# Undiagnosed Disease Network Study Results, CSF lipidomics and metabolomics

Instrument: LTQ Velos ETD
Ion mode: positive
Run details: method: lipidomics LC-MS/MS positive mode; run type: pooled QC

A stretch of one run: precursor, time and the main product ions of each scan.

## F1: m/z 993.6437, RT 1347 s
[635.4431,999]
[613.2683,428]
[669.3311,390]
[636.4464,121]
[557.2070,109]
[369.1814,90]
[935.5832,57]
[313.1183,52]
[447.2880,46]
[614.2739,43]
[879.5349,40]
[579.3749,32]
[670.3341,26]

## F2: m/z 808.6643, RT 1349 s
[184.0732,999]
[625.5726,405]
[185.0775,280]
[790.4627,262]
[262.2537,236]
[186.0771,185]
[808.6676,179]
[749.5530,120]
[264.2654,88]
[198.0884,77]
[280.2609,67]
[791.4583,53]
[124.9994,51]
[282.9805,47]
[688.0785,46]
[582.6647,46]
[290.3046,46]
[258.8867,45]

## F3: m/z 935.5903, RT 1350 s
[635.4438,999]
[613.2695,499]
[669.3318,280]
[557.2072,235]
[369.1829,217]
[447.2874,158]
[313.1201,141]
[181.0262,69]
[579.3817,30]
[283.1096,25]

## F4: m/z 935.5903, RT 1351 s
[635.4509,999]
[879.4971,239]
[669.3197,236]
[613.2545,90]
[636.1144,25]

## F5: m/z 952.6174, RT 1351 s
[237.0793,999]
[311.0977,60]
[163.0605,40]
[207.0687,30]
[223.0636,26]
[281.0490,20]

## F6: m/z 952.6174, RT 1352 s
[903.1407,999]
[935.5510,326]
[237.0364,127]
[681.1628,58]
[904.2471,55]
[916.5203,35]
[836.6961,29]
[607.0905,24]
[875.6099,24]
[894.6253,22]

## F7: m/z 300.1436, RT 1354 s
[283.2455,999]
[282.1358,943]
[165.1543,445]
[69.0603,365]
[281.2980,289]
[158.1331,271]
[245.2568,246]
[186.9042,245]
[237.0270,239]
[164.1148,237]
[240.9525,230]
[168.0293,216]
[155.0680,157]
[94.9848,87]

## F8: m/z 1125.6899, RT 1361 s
[1011.5908,999]
[955.5928,709]
[899.5765,347]
[1067.7065,278]
[1108.0043,166]
[1035.7479,127]
[1089.5710,119]
[1065.6125,85]
[843.5110,75]
[1108.8789,69]
[1009.6983,60]
[956.2281,53]
[993.3412,51]
[1106.8920,50]
[816.5959,41]
[1074.9241,36]
[870.7000,35]
[1007.5967,35]

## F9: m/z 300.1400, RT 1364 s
[283.3168,999]
[282.2220,949]
[214.2213,208]
[185.0700,111]
[168.2004,107]
[268.2391,101]
[242.0934,91]
[106.0353,80]
[241.0552,70]
[281.1490,68]
[157.8598,54]
[181.1208,38]
[240.1800,37]
[177.1067,35]
[183.0935,35]
[269.1161,33]
[239.2109,29]
[126.9811,27]

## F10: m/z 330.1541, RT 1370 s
[186.0732,999]
[270.2752,840]
[312.2051,816]
[311.2664,678]
[258.1700,510]
[145.1406,399]
[207.0595,364]
[313.2289,276]
[294.0814,201]
[269.3041,150]
[272.2032,148]
[256.2461,146]
[287.2606,138]
[237.1851,131]
[238.1795,127]
[204.0498,92]
[183.2202,82]
[147.0584,82]

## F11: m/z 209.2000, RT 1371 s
[190.9995,999]
[149.0146,939]
[166.9416,509]
[182.1723,310]
[139.1141,246]
[153.1352,49]
[191.9454,20]

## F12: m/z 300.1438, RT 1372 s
[283.1897,999]
[282.2755,741]
[200.2451,107]
[195.1411,65]
[93.9891,63]

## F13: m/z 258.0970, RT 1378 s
[239.9528,999]
[241.1468,488]
[212.0934,271]
[198.0446,178]
[199.0421,162]
[106.0372,148]
[159.0990,139]
[201.1570,132]
[168.0735,111]
[215.0045,103]
[149.1615,100]
[199.9970,93]
[228.2804,73]
[143.1311,71]
[230.2559,69]
[108.0545,66]
[155.1695,66]
[211.0568,62]

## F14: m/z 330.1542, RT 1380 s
[186.1123,999]
[312.2564,664]
[311.3471,411]
[268.3335,402]
[207.2414,319]
[258.2204,268]
[145.1316,220]
[313.2063,157]
[255.1061,150]
[237.1543,91]
[238.1293,84]
[272.2029,82]
[142.9354,75]
[213.1347,67]
[288.1181,64]
[144.0487,61]
[256.2539,59]
[171.1043,57]

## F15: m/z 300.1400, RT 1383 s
[283.2374,999]
[282.3183,733]
[242.1253,276]
[258.9422,179]
[239.0940,164]
[265.1942,133]
[241.0016,94]
[234.2654,83]
[243.0816,83]
[194.2209,78]
[97.0435,68]
[189.0294,65]
[239.8894,55]

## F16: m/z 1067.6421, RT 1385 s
[955.5184,999]
[899.4555,907]
[843.3932,759]
[1011.5812,218]
[787.3278,143]
[938.7578,31]
[477.0935,28]
[335.1372,25]
[505.3417,25]
[199.8633,24]
[433.3646,24]
[508.5785,23]
[91.9075,23]
[815.8244,22]
[358.7500,22]
[365.0784,22]
[116.0758,20]

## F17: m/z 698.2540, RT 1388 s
[221.0844,999]
[225.0430,440]
[281.0511,436]
[149.0449,365]
[295.1031,315]
[207.0324,300]
[147.0657,215]
[239.0950,201]
[299.0618,181]
[369.1219,137]
[355.0702,91]
[209.0116,41]
[341.0180,24]
[167.0554,22]

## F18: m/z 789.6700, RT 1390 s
[184.0736,999]
[771.6481,253]
[185.0151,249]
[186.0439,89]
[733.2714,63]

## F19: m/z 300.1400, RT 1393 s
[283.0858,999]
[282.2431,481]
[240.1849,163]
[258.1798,129]
[244.7596,127]
[283.7119,119]
[243.1078,106]
[272.2628,95]
[170.9676,89]
[180.0593,81]
[241.1082,80]
[254.2918,78]
[153.1052,60]
[257.1592,35]
[111.0214,22]

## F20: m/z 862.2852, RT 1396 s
[237.0182,999]
[802.5803,569]
[803.5344,320]
[311.0528,149]
[371.0169,96]
[354.9838,81]
[207.0336,78]
[445.0032,70]
[459.1312,58]
[385.0113,54]
[606.9975,49]
[533.1627,49]
[429.0624,45]
[681.0679,37]
[678.7220,34]
[281.0295,29]
[340.9525,27]
[519.0530,27]

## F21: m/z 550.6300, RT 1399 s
[550.6360,999]
[477.3612,137]
[476.3205,49]
[533.4486,24]
[532.8089,14]
[421.3174,6]

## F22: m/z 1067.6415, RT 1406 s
[955.5182,999]
[899.4565,232]
[1011.5804,119]
[843.3913,44]

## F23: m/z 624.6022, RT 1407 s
[606.5096,999]
[314.3558,490]
[313.3640,352]
[568.3256,301]
[566.4834,263]
[564.3325,252]
[414.7329,220]
[238.9797,206]
[368.3411,198]
[615.7786,171]
[197.1455,150]
[191.0026,146]
[310.2267,146]
[383.9012,139]
[565.4221,139]
[358.3069,131]
[588.4214,120]
[607.3790,117]

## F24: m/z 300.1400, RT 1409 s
[283.2441,999]
[282.2497,238]
[245.1168,124]
[241.1907,103]
[168.0464,78]
[258.1904,76]
[171.1166,66]
[240.1973,55]
[268.2860,44]
[281.1170,42]
[106.0523,35]
[179.1945,29]
[277.7672,25]
[269.1508,21]
[103.0413,20]

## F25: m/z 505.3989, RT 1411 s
[496.8827,999]
[487.4756,856]
[252.9603,525]
[488.3378,498]
[445.2489,430]
[486.7555,287]
[447.3557,241]
[407.4430,125]
[415.0465,125]
[444.3061,118]
[477.4740,107]
[469.2882,104]
[421.3302,102]
[498.5214,102]
[267.0839,100]
[277.1764,98]
[431.4897,95]
[497.7181,91]

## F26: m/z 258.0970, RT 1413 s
[240.0430,999]
[241.1572,745]
[199.9400,487]
[90.1232,363]
[230.2339,240]
[186.1897,224]
[213.1907,151]
[202.0988,131]
[199.0936,122]
[135.1761,119]
[221.0845,119]
[103.1275,88]
[155.1755,85]
[175.1610,85]
[223.2157,81]
[172.1739,80]
[118.1554,78]
[144.9451,70]

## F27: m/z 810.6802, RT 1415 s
[184.0734,999]
[262.2530,903]
[745.5222,143]
[496.7441,128]
[456.3550,119]
[795.3856,113]
[236.2161,111]
[682.6611,109]
[806.3436,104]
[95.0404,95]

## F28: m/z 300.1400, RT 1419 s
[282.3273,999]
[283.3072,807]
[206.0605,496]
[199.0486,235]
[240.1840,213]
[201.9960,173]
[95.1240,135]
[232.1171,104]
[256.9610,102]
[284.3302,95]
[172.1792,62]
[142.1348,58]
[210.0132,54]
[226.0323,49]
[245.0335,39]

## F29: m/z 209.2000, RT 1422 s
[191.0323,999]
[149.0063,928]
[167.0787,460]
[139.1487,266]
[100.1367,79]

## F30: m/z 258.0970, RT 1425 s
[241.0884,999]
[240.1858,387]
[199.9936,358]
[198.0204,351]
[199.1094,237]
[216.0725,186]
[190.0961,159]
[138.0659,139]
[248.7334,133]
[156.0625,122]
[181.8419,119]
[222.0689,118]
[213.2648,118]
[117.0572,113]
[186.2097,110]
[241.8522,105]
[230.1948,100]
[179.1932,91]

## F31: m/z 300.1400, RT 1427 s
[282.2347,999]
[283.3275,313]
[244.1417,226]
[202.1111,146]
[170.1909,116]
[200.0327,88]
[269.1738,75]
[238.9357,68]
[256.0110,62]
[156.1996,61]
[242.1300,59]
[164.1119,57]
[239.9994,55]
[187.0550,53]
[169.0223,52]
[230.9622,47]
[240.8075,46]
[137.1689,38]

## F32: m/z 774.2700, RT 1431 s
[221.0845,999]
[225.0430,419]
[149.0449,381]
[281.0512,356]
[207.0325,283]
[222.0850,274]
[223.0810,264]
[147.0657,233]
[239.0950,195]
[295.1031,191]
[283.0485,170]
[299.0618,145]
[282.0515,135]
[227.0393,108]
[226.0433,104]
[297.1006,92]
[209.0285,79]
[296.1040,77]

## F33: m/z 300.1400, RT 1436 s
[283.2246,999]
[282.2928,742]
[254.1454,391]
[166.2016,341]
[240.1312,328]
[127.1247,302]
[281.2076,221]
[272.1108,177]
[168.1684,171]
[259.0950,151]
[245.2950,140]
[258.1245,137]
[244.1856,134]
[135.0222,132]
[57.0749,129]
[69.0697,107]
[243.2571,97]
[196.1627,95]

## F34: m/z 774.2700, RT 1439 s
[221.0840,999]
[225.0424,384]
[149.0446,350]
[281.0507,271]
[147.0657,264]
[222.0840,255]
[207.0322,240]
[295.1023,185]
[239.0950,183]
[223.0809,178]
[283.0487,147]
[521.2610,132]
[282.0523,117]
[299.0611,110]
[296.1039,82]
[209.0285,81]
[226.0436,80]
[227.0385,76]

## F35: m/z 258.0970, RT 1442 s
[240.1613,999]
[199.8582,867]
[241.1364,730]
[198.0627,457]
[84.9694,348]
[201.0159,319]
[239.0176,287]
[68.9324,201]
[138.1019,188]
[187.2003,170]
[184.9880,144]
[90.0995,139]
[95.1129,137]
[186.0883,136]
[106.0859,135]
[168.0410,134]
[226.2188,123]
[104.1300,109]

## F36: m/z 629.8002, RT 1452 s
[310.3102,999]
[329.3272,269]
[140.9670,60]
[124.9720,57]
[311.3155,55]
[395.2639,27]
[377.2538,24]
[156.9619,23]

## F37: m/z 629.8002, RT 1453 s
[310.3076,999]
[329.2741,190]
[377.1645,87]
[311.2556,67]
[395.1633,25]

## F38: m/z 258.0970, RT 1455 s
[240.2886,999]
[199.9649,469]
[89.9327,407]
[173.1833,258]
[239.1022,258]
[198.0843,257]
[229.1932,217]
[235.2058,197]
[174.1059,180]
[135.0844,172]
[186.1385,169]
[145.1360,167]
[183.0885,141]
[196.1440,122]
[171.0027,116]
[182.0333,94]
[98.1189,90]
[117.1312,86]

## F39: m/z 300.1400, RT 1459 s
[282.2091,999]
[283.2759,910]
[240.0677,392]
[182.0761,291]
[242.9773,238]
[245.1027,227]
[95.0894,195]
[108.9715,134]
[232.0178,117]
[255.1487,106]
[89.0828,102]
[170.9725,59]

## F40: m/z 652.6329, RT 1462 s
[309.2798,999]
[97.1004,988]
[346.8074,889]
[247.7782,880]
[388.8957,857]
[560.5505,842]
[227.1570,823]
[180.0065,741]

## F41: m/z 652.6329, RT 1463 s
[652.6422,999]
[634.5807,227]
[635.5678,181]
[594.5939,52]
[606.6174,33]
[596.3892,31]
[386.3408,23]
[320.1797,21]
[592.9904,19]
[529.4611,17]
[565.5575,16]
[311.3667,16]
[616.4774,16]
[283.2574,16]
[626.0452,15]
[368.3189,15]
[576.3259,13]
[624.7426,13]

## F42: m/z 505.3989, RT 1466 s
[487.2744,999]
[252.9996,996]
[407.3250,918]
[496.6873,899]
[488.4126,418]
[408.3697,404]
[497.4181,325]
[445.3684,219]
[447.1942,142]
[461.3908,136]
[469.5723,132]
[271.0277,113]
[468.9431,112]
[389.0791,101]
[477.2767,94]
[149.9222,92]
[406.5013,91]
[498.1055,89]

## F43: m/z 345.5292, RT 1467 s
[327.1848,999]
[328.1162,375]
[304.0169,170]
[309.2639,113]
[186.1866,92]
[163.0931,81]
[302.7534,72]
[329.0912,68]
[285.1385,60]
[286.1503,56]
[305.0985,55]
[287.1440,52]
[106.1053,44]
[310.3149,44]
[261.2798,40]
[187.0699,39]
[308.1307,31]
[317.3762,31]

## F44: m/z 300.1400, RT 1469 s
[282.2751,999]
[283.1602,588]
[258.1436,342]
[240.0987,314]
[273.2619,300]
[265.0676,261]
[242.1531,231]
[263.3072,210]
[281.2352,206]
[123.1104,151]
[95.1000,126]
[243.1623,112]
[187.2104,100]
[220.1636,82]
[103.1146,45]

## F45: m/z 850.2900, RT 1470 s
[221.0841,999]
[223.0811,607]
[225.0429,488]
[149.0448,468]
[222.0847,447]
[283.0482,333]
[207.0323,324]
[227.0391,279]
[281.0510,272]
[147.0657,271]
[239.0951,214]
[282.0512,212]
[209.0281,200]
[226.0435,161]
[297.1010,157]
[151.0417,141]
[295.1026,140]
[299.0618,116]

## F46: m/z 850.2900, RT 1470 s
[371.0350,999]
[221.0125,941]
[297.0638,898]
[223.0448,649]
[295.0034,637]
[833.2064,634]
[370.1091,624]
[222.0087,571]
[369.0801,567]
[296.0399,433]
[372.0186,426]
[373.0540,320]
[832.5794,305]
[280.9539,290]
[207.0214,263]
[282.9786,241]
[299.0402,240]
[208.9856,237]

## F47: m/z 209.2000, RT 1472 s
[190.9885,999]
[149.0255,912]
[167.0540,509]
[139.0972,207]
[182.2318,198]
[192.1052,139]
[193.0638,65]
[153.1822,50]
[152.1700,26]

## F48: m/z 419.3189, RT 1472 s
[192.0956,999]
[191.0896,873]
[209.1222,667]
[163.1168,463]
[162.1106,225]
[373.3151,74]
[190.0835,59]
[372.3091,44]
[133.0841,39]
[149.0235,36]
[134.0903,35]
[191.1108,28]
[208.1161,27]
[150.0854,24]
[149.0789,21]

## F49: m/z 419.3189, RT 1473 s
[209.1162,999]
[401.3406,266]
[400.3597,175]
[192.1285,152]
[191.1400,149]
[208.2341,123]
[373.3087,113]
[372.3462,77]
[163.1469,56]
[162.1738,28]
[190.1302,24]

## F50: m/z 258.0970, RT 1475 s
[240.1877,999]
[241.2029,921]
[201.0980,370]
[198.1932,350]
[199.8660,258]
[199.1394,237]
[190.1337,185]
[222.0818,154]
[212.0167,149]
[106.0956,132]
[220.1866,123]
[213.9506,109]
[141.1009,109]
[90.1093,86]
[217.0863,85]
[197.2282,80]
[155.0262,80]
[86.9151,79]

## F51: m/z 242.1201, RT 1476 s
[182.0916,999]
[200.1482,326]
[183.1440,259]
[224.2521,233]
[214.0391,197]
[170.2137,98]
[225.1098,96]
[168.1650,72]
[156.0955,64]
[160.1921,60]
[143.0499,59]
[207.0338,55]
[97.1181,51]
[169.0923,48]
[213.0277,40]
[205.7553,35]
[166.1484,34]
[105.9304,33]

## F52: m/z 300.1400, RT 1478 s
[283.1212,999]
[282.3404,564]
[240.2196,563]
[253.1555,141]
[116.0502,122]
[76.0973,93]
[199.1524,87]
[147.9187,77]
[164.1008,75]
[258.1732,73]
[196.2531,63]

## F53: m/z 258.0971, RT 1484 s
[239.9985,999]
[241.1685,718]
[201.1549,456]
[199.2219,416]
[199.9029,326]
[198.1211,271]
[215.2163,225]
[183.1618,180]
[214.1011,162]
[190.1018,153]
[222.0852,133]
[230.0811,130]
[184.1289,119]
[201.9517,117]
[151.1838,105]
[217.2693,101]
[168.0127,92]
[237.9294,88]

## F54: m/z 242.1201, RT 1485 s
[181.9804,999]
[224.2404,459]
[183.1512,280]
[156.0801,127]
[200.1536,124]
[184.2387,124]
[225.2097,112]
[196.2463,112]
[199.1087,63]
[168.1765,60]
[155.1009,51]
[214.0527,50]
[197.1949,49]
[165.1309,47]
[140.9910,45]
[124.0630,41]
[143.1197,30]
[210.2461,29]

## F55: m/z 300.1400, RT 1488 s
[283.2777,999]
[242.2955,712]
[240.0921,691]
[87.1048,515]
[243.2625,496]
[223.2789,363]
[245.1942,361]
[292.0108,326]
[139.0179,196]
[241.1710,167]
[254.1964,119]

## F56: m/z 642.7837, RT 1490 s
[267.2268,999]
[249.2355,223]
[138.1811,165]
[154.1939,146]
[151.0738,75]
[323.2995,63]
[165.1559,63]
[625.5269,62]
[268.3306,58]

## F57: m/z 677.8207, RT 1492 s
[264.2677,999]
[280.2642,612]
[357.1465,584]
[265.2734,536]
[343.1303,511]
[281.2672,490]
[133.0858,464]
[659.6551,424]
[291.2327,313]
[394.2870,284]
[131.0875,278]
[141.8904,267]
[282.1990,262]
[359.0811,253]
[183.1391,252]
[124.9232,251]
[110.0980,251]
[179.9337,250]

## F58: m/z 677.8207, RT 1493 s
[659.6437,999]
[661.4883,937]
[642.8122,702]
[660.8613,614]
[341.3187,414]
[376.4379,318]
[619.4136,143]
[617.4247,82]
[647.5936,72]
[641.6782,61]
[335.1937,57]
[559.7822,57]
[291.2624,43]
[655.7230,42]
[620.3378,40]
[309.2764,36]
[438.4106,29]
[593.0752,27]

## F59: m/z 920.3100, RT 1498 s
[221.0844,999]
[225.0430,471]
[281.0512,450]
[149.0449,359]
[207.0325,324]
[147.0657,220]
[295.1031,207]
[239.0950,191]
[299.0617,185]
[355.0701,102]
[369.1217,62]
[209.0114,44]
[341.0183,38]
[285.0099,26]
[167.0555,22]
[266.9997,21]

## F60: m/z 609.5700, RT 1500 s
[267.2570,999]
[268.2498,932]
[249.2363,235]
[250.2512,179]
[137.1089,147]
[151.1333,100]
[165.1608,63]
[269.2410,62]
[138.1171,62]
[324.2811,59]
[323.2825,53]
[193.1876,52]

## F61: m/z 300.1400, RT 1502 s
[282.2911,999]
[90.1088,752]
[283.2639,468]
[241.0525,223]
[189.1501,169]
[281.2703,163]
[271.8103,153]
[81.0115,149]
[168.2158,122]
[258.1076,110]
[264.0516,94]
[125.1232,86]
[118.1132,79]
[240.2168,61]
[179.1231,55]
[221.0322,51]

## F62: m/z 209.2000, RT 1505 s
[149.0109,999]
[191.0295,940]
[167.0292,488]
[182.2218,268]
[139.1341,259]
[192.1349,44]
[181.1979,42]
[189.9218,36]

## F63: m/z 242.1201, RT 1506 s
[181.9687,999]
[224.1165,539]
[183.0381,398]
[200.0845,272]
[196.2378,247]
[225.2019,214]
[184.1826,129]
[101.1225,126]
[165.0208,111]
[156.0126,99]
[206.0275,89]
[214.2080,60]
[142.0064,58]
[201.0497,53]
[223.2458,52]
[199.1557,29]
[171.1657,24]
[112.9045,24]

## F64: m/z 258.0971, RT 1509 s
[240.0796,999]
[241.1545,777]
[198.1543,609]
[183.0330,517]
[212.9226,451]
[198.9962,294]
[123.1438,223]
[216.8600,195]
[200.0669,157]
[226.2743,146]
[201.1847,140]
[149.1850,105]
[235.1339,84]
[237.2711,69]
[195.0365,62]
[158.1949,62]
[175.1228,58]
[155.0972,58]

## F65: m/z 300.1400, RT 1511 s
[283.2415,999]
[282.1879,466]
[240.2499,372]
[242.0887,262]
[90.1237,227]
[167.8422,208]
[237.2074,170]
[261.9612,121]
[199.0006,106]
[173.0626,78]
[215.0166,62]
[253.2446,50]
[270.1918,48]
[202.0674,44]
[213.0301,43]
[221.9942,38]

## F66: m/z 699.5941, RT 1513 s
[429.2777,999]
[681.5460,546]
[357.2674,509]
[375.2565,158]
[269.2503,55]
[429.9188,38]
[385.3063,32]

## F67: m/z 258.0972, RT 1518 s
[240.2103,999]
[197.9658,537]
[241.2209,373]
[216.0478,294]
[89.0504,228]
[183.2360,185]
[142.0400,176]
[198.9152,172]
[200.0091,159]
[216.9468,126]
[186.1866,118]
[149.1557,101]
[125.0550,92]
[222.7653,85]
[57.0165,81]
[95.1107,79]
[71.0956,76]
[113.9874,74]

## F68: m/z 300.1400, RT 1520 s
[283.2934,999]
[282.2614,872]
[240.1696,610]
[200.1856,300]
[239.0075,278]
[90.0248,261]
[242.0710,170]

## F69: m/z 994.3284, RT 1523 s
[221.0845,999]
[225.0431,500]
[281.0513,484]
[149.0450,358]
[207.0326,340]
[147.0658,210]
[299.0619,200]
[239.0951,196]
[295.1031,152]
[355.0705,109]
[209.0117,54]
[369.1219,47]
[341.0180,42]
[266.9994,37]
[285.0097,34]
[167.0555,25]
[359.0284,20]

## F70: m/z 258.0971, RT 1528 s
[240.2384,999]
[241.2230,512]
[183.2060,156]
[201.1523,150]
[199.0329,103]
[200.0296,79]
[186.1522,75]
[216.0645,70]
[214.0414,69]
[193.0083,58]
[222.1896,53]
[181.9630,51]
[129.1570,50]
[160.1124,48]
[147.1033,44]
[216.8924,42]
[112.9915,41]
[235.0352,40]

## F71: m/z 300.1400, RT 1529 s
[283.2574,999]
[282.2265,901]
[186.0904,309]
[240.0821,295]
[281.2288,163]
[266.0100,152]
[269.3298,151]
[88.0182,99]
[241.2917,71]
[212.0997,61]

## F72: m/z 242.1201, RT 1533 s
[182.0897,999]
[224.2172,730]
[199.9561,487]
[183.0913,424]
[225.0251,194]
[196.0661,132]
[158.1462,117]
[198.0377,95]
[100.1065,80]
[127.1389,73]
[214.1475,61]
[200.9713,56]
[143.1569,55]
[239.1162,51]
[165.0151,35]
[179.1743,33]
[122.9912,32]
[101.0706,32]

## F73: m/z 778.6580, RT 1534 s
[743.5502,999]
[761.5483,277]
[760.6409,136]
[731.4807,60]
[762.6432,27]

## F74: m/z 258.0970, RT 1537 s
[240.1282,999]
[241.2095,840]
[199.2225,410]
[216.1562,379]
[198.0724,369]
[186.2101,334]
[201.1523,305]
[199.9641,227]
[187.1534,173]
[147.1514,127]
[90.0814,109]
[158.9923,88]
[101.0779,67]
[176.1633,61]
[228.2340,60]
[185.0198,57]
[242.1190,57]
[167.0566,56]
